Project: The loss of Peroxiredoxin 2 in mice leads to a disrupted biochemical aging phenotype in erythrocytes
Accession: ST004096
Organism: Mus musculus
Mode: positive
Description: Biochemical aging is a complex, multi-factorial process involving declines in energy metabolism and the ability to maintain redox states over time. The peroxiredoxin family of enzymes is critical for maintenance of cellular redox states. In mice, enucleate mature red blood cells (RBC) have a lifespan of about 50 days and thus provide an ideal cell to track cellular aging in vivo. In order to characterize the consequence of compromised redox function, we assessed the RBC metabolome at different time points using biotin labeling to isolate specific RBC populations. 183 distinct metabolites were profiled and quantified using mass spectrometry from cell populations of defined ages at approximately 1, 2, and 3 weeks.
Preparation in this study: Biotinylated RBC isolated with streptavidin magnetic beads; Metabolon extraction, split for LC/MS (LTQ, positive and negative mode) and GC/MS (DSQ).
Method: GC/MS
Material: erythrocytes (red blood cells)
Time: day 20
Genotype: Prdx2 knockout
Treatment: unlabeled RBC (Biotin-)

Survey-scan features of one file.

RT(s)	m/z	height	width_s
976	265.9	7.9e4	3
977	189.1	8.6e4	1
977	132.2	6.9e4	6
977	115.1	6.7e4	2
978	146.4	1.2e5	4
978	71.1	7.3e4	2
978	96.7	9.9e4	2
978	253.2	6.8e4	2
978	280.0	9.9e4	3
978	134.0	8.1e4	2
978	414.8	7.4e4	2
979	340.2	1.1e5	3
979	72.2	1.3e5	2
979	177.1	1.2e5	6
979	135.1	1.1e5	2
979	399.1	6.7e4	1
979	179.1	6.9e4	2
980	220.5	7.0e4	1
980	190.7	1.9e5	1
980	354.8	1.0e5	2
980	117.1	7.8e4	1
980	149.2	7.6e4	3
981	146.1	8.5e4	2
981	266.0	6.9e4	2
981	327.4	7.1e4	3
981	160.9	6.5e4	2
981	194.2	9.2e4	4
981	283.1	2.0e5	25
982	311.2	2.7e5	1
982	210.1	7.3e4	2
982	81.3	6.5e4	1
982	97.2	7.7e4	1
982	339.7	6.9e4	2
982	149.1	6.9e4	6
983	312.1	2.4e5	2
983	128.9	1.9e5	2
983	280.5	1.8e5	3
983	57.1	8.0e4	3
983	295.4	7.9e4	1
983	222.3	7.8e4	1
